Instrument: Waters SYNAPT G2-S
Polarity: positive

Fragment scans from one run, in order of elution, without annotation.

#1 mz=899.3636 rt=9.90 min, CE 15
84.0810 ... 39
129.1014 ... 68
302.1964 ... 74
719.7853 ... 45
726.7316 ... 41
737.2378 ... 46
752.3710 ... 56
752.9000 ... 48
755.6231 ... 39
780.6842 ... 43
782.1136 ... 65
795.8672 ... 60
800.0283 ... 48
800.2241 ... 57
814.7040 ... 44
819.5464 ... 77
828.7667 ... 45
829.6545 ... 37
838.4204 ... 40
845.5635 ... 44
845.8482 ... 37
846.6861 ... 62
850.0480 ... 38
853.8478 ... 38
856.6953 ... 71
867.5560 ... 41
877.3023 ... 100
877.9478 ... 40
879.2436 ... 43
883.1428 ... 38
883.9406 ... 86
889.4530 ... 55
895.4675 ... 44
895.8985 ... 54
897.4257 ... 79
897.4681 ... 52

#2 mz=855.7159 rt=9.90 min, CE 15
84.0802 ... 31
86.0964 ... 36
120.0819 ... 34
136.0735 ... 66
186.1190 ... 30
516.9068 ... 59
546.0356 ... 35
565.2927 ... 100
600.1039 ... 47
661.6722 ... 40
668.3533 ... 58
704.9792 ... 54
714.0267 ... 38
718.0803 ... 56
728.3674 ... 36
732.5419 ... 39
761.4760 ... 37
769.9122 ... 32
777.6216 ... 66
784.5211 ... 40
787.3875 ... 85
789.8951 ... 44
798.2824 ... 31
798.4454 ... 68
801.4104 ... 53
803.3062 ... 34
804.3059 ... 66
806.6158 ... 52
813.8454 ... 53
816.4932 ... 35
816.6546 ... 40
822.7325 ... 69
834.0411 ... 45
847.5385 ... 31
851.4669 ... 50
852.2158 ... 62

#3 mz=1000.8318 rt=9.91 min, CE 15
120.0801 ... 38
129.1017 ... 59
700.3569 ... 80
732.9772 ... 63
742.0357 ... 55
764.4277 ... 100
786.4033 ... 67
795.3041 ... 43
820.5858 ... 57
847.7909 ... 41
851.7056 ... 59
856.7645 ... 47
858.3264 ... 44
870.8645 ... 50
887.9855 ... 56
897.9415 ... 52
909.0699 ... 44
918.7430 ... 46
920.4824 ... 42
926.8784 ... 93
932.7025 ... 68
935.0653 ... 83
936.6109 ... 37
942.2659 ... 42
947.2955 ... 38
951.1949 ... 65
955.4108 ... 62
958.3497 ... 39
968.2182 ... 37
974.1001 ... 68
981.8171 ... 37
985.3675 ... 38
992.1733 ... 37
993.2225 ... 77
995.7952 ... 49
998.5082 ... 42

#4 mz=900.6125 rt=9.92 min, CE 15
120.0803 ... 27
129.1024 ... 26
627.5778 ... 28
681.3249 ... 32
685.9049 ... 28
709.3391 ... 33
747.3030 ... 38
767.9618 ... 70
776.3118 ... 28
778.7263 ... 28
785.7326 ... 25
788.4194 ... 35
789.4022 ... 25
794.2033 ... 26
804.8806 ... 35
807.9380 ... 23
825.0435 ... 28
834.4052 ... 25
838.9400 ... 34
841.0992 ... 23
846.5342 ... 26
857.4301 ... 25
862.6243 ... 27
863.7006 ... 52
868.8441 ... 37
870.0518 ... 25
875.9294 ... 29
876.3419 ... 100
877.6303 ... 24
878.2861 ... 23
879.0448 ... 39
880.9182 ... 23
884.2549 ... 29
890.4343 ... 25
890.5320 ... 62
894.1205 ... 26

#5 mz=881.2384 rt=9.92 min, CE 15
84.0807 ... 32
86.0964 ... 49
110.0706 ... 37
120.0805 ... 40
129.1022 ... 63
136.0759 ... 55
611.3350 ... 43
617.6191 ... 35
646.4702 ... 33
661.4756 ... 40
682.1417 ... 42
746.3939 ... 43
756.5516 ... 35
771.2138 ... 41
783.6843 ... 40
786.6302 ... 100
795.3100 ... 63
803.8513 ... 35
812.6339 ... 32
813.7145 ... 32
818.6474 ... 35
823.4163 ... 71
828.0079 ... 36
828.2090 ... 31
834.7915 ... 33
839.2722 ... 40
847.5531 ... 61
847.9197 ... 36
848.0750 ... 35
849.4332 ... 61
855.5196 ... 64
867.8618 ... 43
869.2482 ... 32
873.9634 ... 58
876.0370 ... 42
877.6157 ... 33

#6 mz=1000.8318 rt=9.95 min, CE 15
129.1023 ... 26
645.2318 ... 25
652.4896 ... 27
687.7297 ... 36
693.7738 ... 26
745.1459 ... 37
752.0268 ... 26
813.7644 ... 28
826.9000 ... 100
831.1147 ... 28
831.2723 ... 35
834.4847 ... 25
836.9465 ... 25
849.4429 ... 25
854.7254 ... 26
856.4353 ... 26
875.6450 ... 30
887.4736 ... 25
893.1802 ... 36
897.2731 ... 55
899.1734 ... 30
904.6010 ... 32
914.9739 ... 31
929.4753 ... 37
938.2275 ... 32
958.5150 ... 36
963.4175 ... 35
965.5818 ... 32
973.5450 ... 38
976.3528 ... 30
986.4693 ... 29
987.2141 ... 27
991.6536 ... 52
993.2560 ... 78
996.8394 ... 39
999.1158 ... 99

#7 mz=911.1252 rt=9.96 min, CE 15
120.0799 ... 49
681.3314 ... 68
710.7321 ... 37
728.4754 ... 43
730.7225 ... 51
754.6919 ... 38
755.1387 ... 54
763.9361 ... 36
765.2444 ... 38
769.2701 ... 36
782.7766 ... 44
784.4354 ... 46
791.1493 ... 37
796.7300 ... 49
798.9117 ... 89
803.1328 ... 45
805.1917 ... 37
807.2693 ... 53
814.3514 ... 42
825.7565 ... 53
839.6561 ... 39
840.6182 ... 35
840.7179 ... 57
846.9446 ... 45
851.1645 ... 84
853.5301 ... 69
871.6088 ... 53
876.0104 ... 46
880.3519 ... 48
881.7534 ... 40
893.8890 ... 100
897.5359 ... 41
901.3027 ... 57
905.8638 ... 36
907.5580 ... 56
907.8447 ... 43

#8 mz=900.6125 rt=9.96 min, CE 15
129.1018 ... 65
623.9365 ... 61
674.0067 ... 46
731.3958 ... 42
732.0156 ... 65
750.2097 ... 57
750.2742 ... 79
751.3101 ... 63
765.1772 ... 69
766.9487 ... 48
772.2557 ... 49
783.1962 ... 92
787.7988 ... 43
788.6932 ... 41
799.4207 ... 48
805.2526 ... 61
806.9132 ... 46
839.9410 ... 58
842.7788 ... 62
859.6189 ... 44
860.2311 ... 55
861.8279 ... 86
861.8521 ... 47
861.9583 ... 50
862.9496 ... 74
872.3294 ... 46
873.5950 ... 75
882.1751 ... 43
884.4419 ... 45
885.6696 ... 49
886.1457 ... 42
887.7507 ... 79
889.5569 ... 43
893.7850 ... 100
894.9510 ... 73
897.1669 ... 42

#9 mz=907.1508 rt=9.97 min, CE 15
56.9358 ... 41
59.0591 ... 100
80.0971 ... 37
97.9056 ... 42
106.0111 ... 42
123.0877 ... 100
144.9110 ... 41
148.0450 ... 40
237.1571 ... 34
240.2964 ... 38
259.8262 ... 59
310.0116 ... 51
601.1919 ... 50
778.8046 ... 34
803.6865 ... 76
807.8718 ... 34
814.8296 ... 77
822.1412 ... 33
823.6024 ... 96
823.7596 ... 73
829.1990 ... 46
850.5389 ... 56
851.0617 ... 33
852.8671 ... 40
856.5892 ... 39
883.9420 ... 40
885.9394 ... 36
886.1318 ... 36
888.5876 ... 52
892.2579 ... 33
893.8007 ... 89
894.0852 ... 34
898.6064 ... 90
901.3091 ... 34
902.1710 ... 58
903.7148 ... 34

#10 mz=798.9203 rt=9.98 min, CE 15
86.0954 ... 40
120.0792 ... 62
129.1019 ... 67
246.1489 ... 35
471.2710 ... 36
614.8149 ... 37
638.0745 ... 37
643.3229 ... 32
645.8703 ... 70
647.2986 ... 47
666.3538 ... 46
674.3248 ... 34
674.6194 ... 41
682.9812 ... 57
689.0319 ... 54
692.6079 ... 70
697.8842 ... 41
699.6442 ... 36
728.0708 ... 38
735.3850 ... 35
739.1049 ... 42
740.6625 ... 34
750.1082 ... 38
759.2144 ... 45
759.9638 ... 53
765.8670 ... 50
768.8276 ... 36
772.6746 ... 32
773.6165 ... 40
775.3817 ... 35
779.1790 ... 41
784.6178 ... 63
785.1546 ... 59
786.9100 ... 39
789.4281 ... 42
790.1438 ... 100

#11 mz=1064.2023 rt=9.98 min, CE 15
748.0513 ... 33
770.1370 ... 58
794.4109 ... 42
823.0627 ... 46
826.6976 ... 34
838.9949 ... 40
867.1254 ... 60
883.0781 ... 38
908.3936 ... 76
923.8517 ... 33
941.8213 ... 38
944.3448 ... 34
945.5089 ... 38
972.3416 ... 41
979.3735 ... 34
984.0865 ... 100
999.2602 ... 33
1000.3355 ... 55
1001.3972 ... 36
1015.5265 ... 34
1019.2103 ... 33
1023.4879 ... 55
1027.6970 ... 51
1028.0332 ... 42
1037.9697 ... 38
1040.5237 ... 100
1043.0339 ... 33
1043.3740 ... 76
1045.7969 ... 77
1054.5834 ... 36
1055.2397 ... 48
1059.5292 ... 81
1060.1371 ... 56
1060.5785 ... 42
1060.7208 ... 41
1062.5637 ... 45

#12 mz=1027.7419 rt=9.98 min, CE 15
715.5704 ... 22
769.5107 ... 33
809.9100 ... 33
835.0665 ... 20
846.2583 ... 31
857.3853 ... 23
868.1000 ... 25
868.9757 ... 37
890.1650 ... 35
897.1945 ... 23
903.0771 ... 24
905.4298 ... 55
914.3934 ... 22
920.6201 ... 22
921.7705 ... 69
932.1140 ... 21
950.2291 ... 19
955.9478 ... 26
959.8963 ... 100
967.2646 ... 22
968.6818 ... 24
971.3356 ... 28
973.8620 ... 21
977.9446 ... 20
982.8495 ... 22
985.3954 ... 22
986.1500 ... 31
998.8334 ... 34
1003.8948 ... 23
1007.4570 ... 27
1010.6898 ... 26
1012.8872 ... 33
1023.7802 ... 32
1024.0726 ... 53
1024.4451 ... 26
1025.4336 ... 21

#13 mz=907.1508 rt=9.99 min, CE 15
86.0977 ... 43
129.1023 ... 34
294.1714 ... 37
567.0042 ... 28
696.4781 ... 35
738.7440 ... 40
755.7696 ... 33
760.5323 ... 28
787.5817 ... 31
793.4520 ... 26
798.6960 ... 46
805.2390 ... 29
810.2472 ... 44
812.6213 ... 32
817.8009 ... 37
819.5100 ... 100
820.6609 ... 57
826.2325 ... 28
826.4379 ... 60
828.2437 ... 44
828.5522 ... 36
835.0446 ... 31
842.6409 ... 45
843.2101 ... 45
843.9609 ... 26
845.8785 ... 58
847.2465 ... 28
851.5872 ... 37
875.5154 ... 35
884.6599 ... 84
892.4151 ... 29
896.6289 ... 93
898.8785 ... 37
900.5378 ... 33
903.9865 ... 28
904.5798 ... 37

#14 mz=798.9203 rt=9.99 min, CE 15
84.0815 ... 46
115.0863 ... 34
120.0809 ... 69
129.1024 ... 38
136.0742 ... 52
318.0250 ... 100
492.0220 ... 46
581.9822 ... 48
602.3181 ... 34
605.5858 ... 33
670.9267 ... 50
674.3591 ... 46
675.1160 ... 37
676.7184 ... 37
680.6014 ... 34
680.7523 ... 51
700.1484 ... 45
705.2299 ... 46
708.2744 ... 73
715.5854 ... 70
723.5076 ... 71
734.4183 ... 38
747.5498 ... 70
751.5625 ... 39
753.4116 ... 47
755.6313 ... 42
762.5785 ... 34
764.9208 ... 38
766.7693 ... 60
773.1099 ... 47
777.0227 ... 36
784.6407 ... 66
785.2193 ... 45
785.4337 ... 58
793.0176 ... 42
795.4536 ... 56

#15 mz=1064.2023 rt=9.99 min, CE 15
708.2795 ... 21
768.3564 ... 18
825.5242 ... 16
847.6031 ... 17
855.4741 ... 16
863.4745 ... 18
870.6772 ... 15
905.3997 ... 19
910.7766 ... 30
949.9940 ... 29
956.4387 ... 25
959.4892 ... 23
969.6511 ... 20
973.8618 ... 22
980.3456 ... 15
1000.1397 ... 35
1001.0652 ... 16
1002.1627 ... 22
1006.4557 ... 100
1013.1869 ... 39
1014.7074 ... 36
1017.2977 ... 22
1021.4709 ... 22
1028.1702 ... 35
1029.0573 ... 31
1029.6046 ... 20
1031.8281 ... 21
1033.8789 ... 17
1044.3666 ... 16
1049.6240 ... 46
1049.8313 ... 29
1051.0267 ... 17
1051.8372 ... 26
1055.3315 ... 18
1055.7654 ... 19
1062.2288 ... 21

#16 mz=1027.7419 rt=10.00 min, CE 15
362.6575 ... 44
660.3531 ... 34
725.2841 ... 45
740.7547 ... 29
796.3313 ... 40
818.5731 ... 38
828.7725 ... 54
844.0239 ... 28
849.3661 ... 82
863.5080 ... 29
902.4399 ... 36
913.2529 ... 30
920.4926 ... 31
932.5159 ... 51
950.5581 ... 54
952.2154 ... 37
957.0544 ... 61
970.8551 ... 53
971.9031 ... 46
972.3684 ... 45
976.6725 ... 42
982.1319 ... 38
983.9131 ... 29
984.8875 ... 38
990.0211 ... 43
993.4227 ... 28
995.8710 ... 34
1006.2713 ... 47
1009.9522 ... 33
1012.5954 ... 100
1015.1032 ... 42
1018.0276 ... 64
1019.7878 ... 30
1020.1462 ... 60
1024.7493 ... 35
1024.9318 ... 30

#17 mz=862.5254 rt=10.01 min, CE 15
51.9722 ... 50
57.0588 ... 67
75.0134 ... 36
83.0201 ... 41
87.8764 ... 35
104.9390 ... 58
119.9040 ... 36
138.1413 ... 40
140.9968 ... 46
147.0528 ... 40
152.1241 ... 48
309.9920 ... 35
348.3495 ... 59
693.6174 ... 40
739.5833 ... 64
780.9652 ... 60
791.5613 ... 54
807.9961 ... 68
810.0970 ... 41
814.4407 ... 100
828.6156 ... 35
829.4330 ... 89
830.3083 ... 66
839.9338 ... 37
840.7162 ... 47
842.6725 ... 39
843.4509 ... 60
844.9890 ... 48
847.7992 ... 51
850.9810 ... 76
852.9200 ... 55
854.1496 ... 74
856.3159 ... 38
858.8343 ... 38
859.8553 ... 53
860.6427 ... 76

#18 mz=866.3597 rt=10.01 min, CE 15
84.0817 ... 36
120.0810 ... 48
129.1024 ... 45
641.6559 ... 34
651.5828 ... 30
673.6630 ... 37
684.2268 ... 100
692.2158 ... 31
693.1244 ... 28
715.5206 ... 39
739.8322 ... 33
750.1720 ... 29
756.9351 ... 29
776.4376 ... 30
778.8652 ... 28
782.2828 ... 49
788.4222 ... 37
788.9376 ... 38
792.4678 ... 47
792.6976 ... 39
797.7284 ... 32
801.9199 ... 29
806.4241 ... 35
808.4659 ... 38
826.2255 ... 33
826.4026 ... 31
831.8032 ... 28
835.8744 ... 38
849.8028 ... 42
852.0258 ... 32
852.7968 ... 98
855.4285 ... 31
860.1588 ... 36
861.4349 ... 28
863.9279 ... 35
864.2178 ... 49

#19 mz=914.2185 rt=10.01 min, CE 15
86.0980 ... 52
129.1022 ... 47
136.0761 ... 49
353.0826 ... 49
702.7535 ... 100
715.9805 ... 47
746.4194 ... 47
786.7441 ... 45
796.8311 ... 94
803.0831 ... 57
810.0227 ... 64
826.8920 ... 57
828.7473 ... 51
833.6621 ... 72
837.1552 ... 49
839.2439 ... 54
841.4548 ... 54
841.7067 ... 46
842.0424 ... 59
845.6887 ... 54
859.1479 ... 96
867.7912 ... 48
871.1248 ... 52
877.5630 ... 50
878.4661 ... 61
880.1869 ... 59
896.4329 ... 80
899.2889 ... 48
900.0345 ... 90
901.5539 ... 56
902.4758 ... 77
903.6084 ... 45
909.5961 ... 50
909.7189 ... 72
910.4951 ... 52
911.2043 ... 49

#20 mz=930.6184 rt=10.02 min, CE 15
120.0807 ... 40
129.1017 ... 44
136.0753 ... 48
748.8637 ... 51
776.8026 ... 62
794.2327 ... 70
797.6913 ... 51
806.2099 ... 40
812.3507 ... 65
828.1997 ... 60
854.5771 ... 49
862.4199 ... 50
870.1429 ... 41
871.9606 ... 45
875.3878 ... 46
880.9812 ... 47
883.0724 ... 38
883.8250 ... 53
893.6307 ... 54
894.2067 ... 41
909.2849 ... 100
910.7930 ... 35
914.1242 ... 50
914.9115 ... 77
917.4454 ... 50
920.4659 ... 52
921.8598 ... 73
922.8469 ... 36
923.9736 ... 39
924.3162 ... 83
925.9119 ... 36
927.0857 ... 37
927.4738 ... 58
927.8990 ... 37
928.4523 ... 39
929.0609 ... 54

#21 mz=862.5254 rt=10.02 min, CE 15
84.0803 ... 32
110.0709 ... 36
136.0745 ... 42
156.1036 ... 34
236.7599 ... 54
282.1808 ... 38
352.2975 ... 34
658.5919 ... 33
675.0413 ... 59
688.3484 ... 35
697.3427 ... 80
716.3825 ... 47
723.3676 ... 36
726.8624 ... 36
731.6903 ... 49
743.8182 ... 73
745.2218 ... 49
773.0189 ... 32
794.2858 ... 35
801.2141 ... 48
803.9375 ... 100
817.4537 ... 35
822.7095 ... 87
824.9421 ... 41
827.5012 ... 37
831.4171 ... 40
831.6952 ... 47
833.5301 ... 77
833.7036 ... 58
839.2967 ... 71
842.4477 ... 35
843.7133 ... 61
847.2490 ... 48
853.8950 ... 96
856.6682 ... 79
858.9594 ... 53

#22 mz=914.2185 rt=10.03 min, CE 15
120.0798 ... 70
129.1023 ... 100
226.1177 ... 57
613.4431 ... 72
652.2011 ... 86
680.1302 ... 71
728.3550 ... 61
766.7527 ... 51
774.1898 ... 75
778.0813 ... 50
781.5397 ... 51
782.2394 ... 74
782.5906 ... 51
786.1094 ... 50
832.5899 ... 82
834.4580 ... 55
843.7949 ... 63
844.2273 ... 72
845.8507 ... 56
846.1019 ... 49
854.6359 ... 61
859.3500 ... 49
865.1818 ... 70
872.2601 ... 71
875.6790 ... 79
878.5447 ... 63
882.1947 ... 88
887.0316 ... 54
891.4147 ... 60
897.3197 ... 50
900.2824 ... 62
903.1794 ... 98
904.6194 ... 96
905.0550 ... 51
906.9294 ... 55
912.7122 ... 57

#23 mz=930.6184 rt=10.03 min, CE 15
120.0794 ... 24
121.0419 ... 19
129.1041 ... 18
136.0756 ... 19
595.9611 ... 21
681.7816 ... 19
683.6154 ... 22
683.9381 ... 18
705.8509 ... 19
715.9564 ... 28
765.6978 ... 31
768.5433 ... 32
799.9969 ... 25
816.5610 ... 20
820.8656 ... 21
834.8843 ... 22
837.5873 ... 100
838.1229 ... 24
838.4302 ... 48
847.2257 ... 22
852.9678 ... 32
856.7914 ... 31
859.2192 ... 32
862.1394 ... 37
870.5795 ... 40
871.0593 ... 31
875.3964 ... 20
887.2391 ... 57
910.0931 ... 21
911.7642 ... 23
915.4601 ... 32
917.7784 ... 19
919.7468 ... 85
920.4443 ... 22
926.4643 ... 31
926.7775 ... 43

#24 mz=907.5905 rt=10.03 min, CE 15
86.0948 ... 40
120.0792 ... 55
197.1288 ... 52
641.6891 ... 44
684.3726 ... 47
735.5371 ... 58
735.7990 ... 44
742.2621 ... 45
759.2321 ... 47
808.5585 ... 41
814.6508 ... 38
825.1914 ... 38
832.9028 ... 45
833.6315 ... 100
844.8054 ... 46
846.8013 ... 41
849.9014 ... 52
862.5706 ... 82
871.6988 ... 75
876.6918 ... 50
877.5436 ... 49
878.9001 ... 57
879.8405 ... 42
880.8449 ... 55
882.1169 ... 81
884.0478 ... 51
886.2336 ... 50
889.9548 ... 47
893.4714 ... 80
897.3328 ... 42
899.4720 ... 45
900.9343 ... 50
901.9951 ... 39
902.4597 ... 49
905.6466 ... 52
906.0416 ... 70

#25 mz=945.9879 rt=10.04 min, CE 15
54.9462 ... 61
55.9687 ... 38
58.0062 ... 40
64.9684 ... 64
82.8920 ... 38
103.8947 ... 30
121.9878 ... 32
209.1553 ... 100
254.9780 ... 36
372.3637 ... 31
633.6479 ... 54
754.7484 ... 30
787.9520 ... 30
791.1927 ... 34
796.9941 ... 43
802.2534 ... 37
814.3486 ... 60
828.8515 ... 40
835.7814 ... 40
843.1866 ... 29
854.4296 ... 38
870.5269 ... 51
892.8788 ... 31
893.7714 ... 80
900.7795 ... 36
907.1010 ... 67
909.2480 ... 63
910.3847 ... 60
913.3438 ... 45
917.3606 ... 32
922.0777 ... 53
922.5978 ... 42
923.1456 ... 33
930.1860 ... 33
938.0673 ... 68
941.4725 ... 43

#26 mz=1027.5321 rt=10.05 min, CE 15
682.1475 ... 23
691.6851 ... 55
773.1114 ... 51
842.8307 ... 35
852.9310 ... 63
864.2547 ... 26
879.2964 ... 33
895.0085 ... 31
901.0245 ... 32
903.7311 ... 29
913.5038 ... 26
914.6630 ... 26
919.3196 ... 34
928.1608 ... 24
933.9960 ... 27
941.8477 ... 64
947.6992 ... 56
951.9897 ... 24
962.2166 ... 33
972.5137 ... 29
974.7156 ... 26
977.1314 ... 100
977.2151 ... 23
980.1877 ... 26
980.5776 ... 36
985.2579 ... 25
988.0352 ... 24
991.7874 ... 26
994.6719 ... 27
996.2650 ... 26
996.6480 ... 27
998.2867 ... 42
998.8286 ... 28
1019.5672 ... 27
1024.0989 ... 27
1025.4207 ... 90

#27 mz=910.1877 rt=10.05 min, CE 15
86.0961 ... 26
120.0809 ... 32
129.1042 ... 33
432.7120 ... 34
616.5938 ... 29
642.1209 ... 36
730.3017 ... 58
750.9883 ... 35
773.6537 ... 49
796.5044 ... 44
810.6143 ... 100
830.2393 ... 32
830.3629 ... 41
834.7360 ... 36
835.8068 ... 31
840.3820 ... 63
841.8423 ... 29
852.9708 ... 38
864.3600 ... 73
866.0823 ... 43
873.4446 ... 40
875.9050 ... 33
881.0266 ... 39
881.7337 ... 42
885.4695 ... 31
887.9418 ... 59
891.7774 ... 49
891.8807 ... 48
892.2624 ... 28
893.7881 ... 36
894.7354 ... 28
900.8975 ... 38
900.9293 ... 28
901.8661 ... 55
902.0741 ... 26
902.3003 ... 30

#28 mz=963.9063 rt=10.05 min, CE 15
569.5308 ... 61
612.4381 ... 44
730.2325 ... 43
764.8696 ... 53
775.4664 ... 38
816.5200 ... 52
830.2731 ... 47
843.1456 ... 38
844.2785 ... 39
846.1693 ... 50
851.7439 ... 47
857.7484 ... 55
868.3071 ... 60
873.0537 ... 100
873.8661 ... 38
893.2843 ... 52
897.0300 ... 65
898.1437 ... 38
901.0945 ... 51
906.3679 ... 46
908.2721 ... 45
917.4808 ... 45
921.0562 ... 46
926.1196 ... 67
926.6899 ... 39
927.4622 ... 59
932.0739 ... 48
942.2502 ... 38
946.5567 ... 61
948.1588 ... 70
949.5503 ... 38
952.6913 ... 70
956.3749 ... 44
958.0634 ... 45
960.9794 ... 53
962.0733 ... 90

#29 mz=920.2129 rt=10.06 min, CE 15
120.0795 ... 37
129.1018 ... 50
602.1641 ... 42
677.7877 ... 38
735.9583 ... 42
759.7464 ... 53
760.1236 ... 64
786.8462 ... 70
790.4057 ... 57
806.4147 ... 49
806.9409 ... 50
811.7955 ... 39
811.8479 ... 45
820.3019 ... 46
826.1129 ... 62
829.3934 ... 42
857.8036 ... 50
863.8069 ... 38
872.7882 ... 64
877.5981 ... 60
878.5842 ... 66
878.8093 ... 46
881.3733 ... 100
883.3631 ... 79
885.0012 ... 49
892.1810 ... 62
895.7818 ... 53
896.1130 ... 38
903.1582 ... 52
904.3057 ... 40
906.8113 ... 76
907.9957 ... 52
909.9340 ... 39
912.9470 ... 41
914.0652 ... 38
917.5543 ... 78

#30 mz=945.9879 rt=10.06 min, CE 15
129.1027 ... 43
731.2412 ... 37
759.5175 ... 42
790.9895 ... 43
816.1781 ... 86
818.9045 ... 43
825.4139 ... 42
835.0801 ... 75
837.5390 ... 33
837.6832 ... 46
843.9736 ... 41
853.3840 ... 44
867.0822 ... 33
869.3414 ... 40
874.9520 ... 38
875.8997 ... 33
876.4158 ... 40
894.9050 ... 36
899.4277 ... 46
899.6643 ... 54
899.7224 ... 45
901.5661 ... 78
904.5029 ... 36
904.5945 ... 33
904.8815 ... 54
907.6704 ... 94
915.4179 ... 91
924.9712 ... 33
927.1440 ... 35
927.8293 ... 45
930.8333 ... 77
933.8505 ... 40
936.0760 ... 32
941.4788 ... 38
942.7114 ... 52
943.9816 ... 100

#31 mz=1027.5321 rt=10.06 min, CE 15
580.7676 ... 42
616.9954 ... 34
690.7769 ... 52
718.5629 ... 36
735.0995 ... 39
754.8653 ... 40
775.9606 ... 71
828.9553 ... 50
830.4375 ... 100
849.0800 ... 81
862.0031 ... 52
868.2413 ... 40
872.2283 ... 71
890.1321 ... 88
894.4472 ... 37
900.1370 ... 40
900.2244 ... 35
915.2162 ... 37
920.7162 ... 44
959.4291 ... 39
965.7330 ... 98
969.8146 ... 40
971.9473 ... 65
978.5052 ... 38
978.5522 ... 51
979.2083 ... 35
986.1208 ... 45
990.7180 ... 48
991.0989 ... 33
991.7230 ... 34
994.4262 ... 37
1016.9918 ... 33
1022.8550 ... 34
1024.0732 ... 34
1024.7570 ... 51
1025.1970 ... 85

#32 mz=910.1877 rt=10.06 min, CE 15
70.0650 ... 42
120.0802 ... 33
136.0746 ... 37
643.7336 ... 60
644.2939 ... 32
670.9092 ... 35
695.0804 ... 49
702.7999 ... 31
717.2252 ... 42
734.4157 ... 35
736.8838 ... 81
751.5243 ... 76
764.2189 ... 85
772.1036 ... 79
814.3266 ... 40
819.3213 ... 33
834.6719 ... 58
835.8707 ... 68
841.5546 ... 100
854.2845 ... 49
865.6993 ... 42
866.6437 ... 52
872.9921 ... 33
873.0329 ... 55
873.1923 ... 32
882.9875 ... 43
888.4042 ... 54
891.7177 ... 32
897.2603 ... 43
897.6959 ... 37
898.2951 ... 33
898.3593 ... 56
899.1332 ... 48
901.4491 ... 73
902.6434 ... 53
904.1938 ... 47

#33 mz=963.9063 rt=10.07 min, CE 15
732.2889 ... 36
767.3792 ... 100
794.1065 ... 45
799.9709 ... 30
819.3300 ... 31
822.5583 ... 30
836.1691 ... 32
844.2234 ... 53
846.0001 ... 47
850.6472 ... 43
853.0176 ... 28
866.6002 ... 33
873.2396 ... 29
879.0669 ... 32
888.4222 ... 62
890.0116 ... 39
891.1096 ... 40
898.5139 ... 45
907.7263 ... 31
911.4564 ... 35
916.7610 ... 33
916.9898 ... 41
930.0681 ... 50
933.5994 ... 34
936.8834 ... 35
942.7849 ... 40
945.4976 ... 42
950.7109 ... 55
951.2481 ... 59
951.5989 ... 43
952.8803 ... 35
954.0361 ... 39
955.5867 ... 32
957.6093 ... 64
961.6812 ... 51
962.2516 ... 35

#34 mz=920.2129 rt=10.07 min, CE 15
136.0757 ... 20
403.7234 ... 17
652.2288 ... 18
686.5995 ... 17
709.2442 ... 23
713.8593 ... 20
717.3597 ... 17
738.3408 ... 18
740.2906 ... 49
743.1640 ... 21
765.4257 ... 26
804.2262 ... 30
805.3245 ... 30
813.3663 ... 18
849.5435 ... 35
858.4675 ... 16
866.5549 ... 41
867.8721 ... 23
872.8105 ... 30
875.8121 ... 30
881.9123 ... 17
882.4542 ... 32
886.9512 ... 24
891.1637 ... 21
892.7267 ... 21
897.4437 ... 19
898.8127 ... 25
903.4553 ... 100
903.4916 ... 24
904.0424 ... 17
910.1777 ... 19
911.3845 ... 33
911.8027 ... 31
913.6451 ... 33
914.2747 ... 30
917.6577 ... 26

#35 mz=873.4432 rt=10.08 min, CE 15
63.9401 ... 33
79.0739 ... 41
86.0962 ... 25
91.0526 ... 28
95.8635 ... 32
104.8659 ... 37
106.1437 ... 26
119.9806 ... 100
127.0507 ... 44
178.2015 ... 24
232.1141 ... 24
264.0149 ... 39
469.0344 ... 33
484.8064 ... 23
696.6051 ... 25
752.7819 ... 29
763.0516 ... 36
778.2268 ... 84
781.7140 ... 24
788.7325 ... 49
789.1243 ... 43
796.6044 ... 32
803.5123 ... 30
820.8026 ... 23
826.4021 ... 41
833.2836 ... 55
835.1528 ... 30
838.0346 ... 48
840.0641 ... 32
840.1838 ... 25
841.8543 ... 28
843.9419 ... 29
846.5089 ... 37
861.8223 ... 48
864.8077 ... 29
865.8705 ... 93

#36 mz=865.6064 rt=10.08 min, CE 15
84.0793 ... 26
129.0998 ... 37
136.0755 ... 30
192.8348 ... 28
309.0801 ... 32
649.5521 ... 36
686.1516 ... 34
711.1623 ... 62
716.1040 ... 30
734.0932 ... 38
744.7783 ... 26
749.1785 ... 34
753.3696 ... 32
758.1185 ... 30
760.4655 ... 29
771.1323 ... 29
771.2294 ... 29
774.2841 ... 28
781.2217 ... 46
791.1801 ... 32
792.7458 ... 31
802.9839 ... 44
811.9459 ... 43
818.9445 ... 100
820.1421 ... 32
827.7399 ... 53
834.9879 ... 31
836.2451 ... 29
839.2121 ... 28
846.4440 ... 45
849.4564 ... 33
853.5569 ... 36
858.4036 ... 35
858.5295 ... 36
859.1111 ... 66
862.4529 ... 38

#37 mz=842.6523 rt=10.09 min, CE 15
110.0718 ... 40
120.0803 ... 60
222.8456 ... 100
225.8084 ... 37
597.4520 ... 40
634.5771 ... 67
663.3164 ... 33
673.3769 ... 33
692.3475 ... 33
723.4971 ... 50
732.3856 ... 36
733.5888 ... 30
733.7374 ... 96
737.1092 ... 32
751.1810 ... 34
756.3829 ... 30
767.6586 ... 38
768.5368 ... 31
771.7939 ... 33
781.3137 ... 58
784.2545 ... 40
792.5454 ... 58
796.4014 ... 47
797.7551 ... 78
803.8080 ... 35
804.6819 ... 40
806.6993 ... 33
808.7256 ... 49
808.7830 ... 45
811.2795 ... 58
822.4391 ... 31
824.6858 ... 31
827.9078 ... 41
837.9588 ... 71
838.3152 ... 31
839.7564 ... 90

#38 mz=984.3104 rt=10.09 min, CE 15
120.0797 ... 15
177.0294 ... 100
280.8777 ... 24
362.3094 ... 25
729.8469 ... 16
738.4575 ... 27
785.7642 ... 19
795.4029 ... 21
816.2861 ... 14
824.9620 ... 18
835.5455 ... 18
857.3542 ... 14
858.9732 ... 21
873.9525 ... 16
880.9088 ... 19
880.9293 ... 17
882.4512 ... 15
894.5690 ... 23
901.6682 ... 21
904.3677 ... 22
911.9188 ... 16
911.9593 ... 18
913.8061 ... 17
915.4563 ... 37
917.4949 ... 18
919.9600 ... 19
925.4062 ... 18
943.8682 ... 16
944.9458 ... 31
946.7774 ... 48
955.3749 ... 38
958.3258 ... 17
977.1489 ... 30
979.8112 ... 16
980.9471 ... 14
981.1804 ... 34

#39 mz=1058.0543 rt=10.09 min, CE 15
576.1816 ... 47
668.9505 ... 52
793.9560 ... 43
805.1160 ... 37
825.9981 ... 60
845.3027 ... 83
860.3411 ... 60
900.8563 ... 44
905.4378 ... 33
907.0524 ... 68
914.1260 ... 46
924.6817 ... 32
933.1608 ... 54
955.2166 ... 43
955.7896 ... 34
977.0130 ... 99
979.1821 ... 40
991.7652 ... 33
992.5963 ... 43
993.2037 ... 42
996.7949 ... 30
997.4241 ... 38
1007.8120 ... 48
1016.6984 ... 49
1016.8729 ... 34
1026.0309 ... 46
1036.9764 ... 31
1040.8464 ... 32
1041.0312 ... 80
1044.1008 ... 57
1045.9929 ... 57
1047.4456 ... 55
1047.5884 ... 69
1050.4580 ... 54
1056.1473 ... 100
1056.5129 ... 36

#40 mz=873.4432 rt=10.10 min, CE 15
84.0804 ... 51
104.0527 ... 29
110.0704 ... 26
679.2678 ... 60
701.0512 ... 28
714.5005 ... 27
721.6796 ... 59
726.3970 ... 26
731.5716 ... 45
739.1217 ... 28
753.8282 ... 62
759.8469 ... 34
763.9318 ... 41
773.8718 ... 43
774.9288 ... 28
775.1188 ... 26
797.9511 ... 36
802.4207 ... 30
806.2540 ... 27
809.0382 ... 49
820.0558 ... 43
820.4230 ... 26
825.3098 ... 44
825.4625 ... 34
826.8982 ... 36
839.6616 ... 26
844.7039 ... 29
855.4695 ... 51
859.2744 ... 41
861.3206 ... 100
861.4416 ... 31
865.3666 ... 43
869.7092 ... 26
869.9876 ... 52
870.2971 ... 26
871.2352 ... 26
